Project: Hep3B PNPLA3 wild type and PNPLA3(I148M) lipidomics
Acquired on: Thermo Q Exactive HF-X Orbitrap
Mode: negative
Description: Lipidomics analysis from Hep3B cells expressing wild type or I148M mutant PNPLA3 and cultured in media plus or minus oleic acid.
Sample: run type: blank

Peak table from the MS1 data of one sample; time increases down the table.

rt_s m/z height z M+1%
1071 773.6421 2.6e4 - -
1071 598.8567 1.7e4 - -
1071 497.4583 1.6e4 - -
1072 273.9806 2.6e4 - -
1072 701.6148 1.9e4 - -
1072 216.9807 1.8e4 - -
1072 365.8835 1.8e4 - -
1072 243.1236 1.8e4 - -
1072 241.1080 1.7e4 - -
1073 760.5865 2.5e4 - -
1073 623.5990 2.5e4 - -
1073 229.0898 2.4e4 - -
1073 272.0196 2.1e4 - -
1073 383.3531 2.0e4 - -
1073 530.8676 1.9e4 - -
1074 398.3722 3.0e4 - -
1075 442.8940 2.4e4 - -
1075 457.3889 2.2e4 - -
1076 722.5891 2.9e4 - -
1076 532.9426 2.1e4 - -
1076 333.9381 1.9e4 - -
1076 356.9234 1.5e4 - -
1076 302.8318 2.3e4 - -
1076 235.0847 1.6e4 - -
1077 328.9036 3.2e4 - -
1077 215.1286 2.5e4 - -
1077 239.1287 2.3e4 - -
1077 686.5095 2.0e4 - -
1077 846.5992 1.9e4 - -
1078 248.8897 3.4e4 - -
1078 691.5551 2.2e4 - -
1078 535.5095 2.0e4 - -
1078 209.9265 1.9e4 - -
1078 368.8892 1.5e4 - -
1079 718.5751 3.1e4 - -
1079 753.5766 2.8e4 - -
1079 387.1027 2.1e4 - -
1079 312.8881 2.1e4 - -
1080 498.9168 2.5e4 - -
1081 340.2033 2.3e4 - -
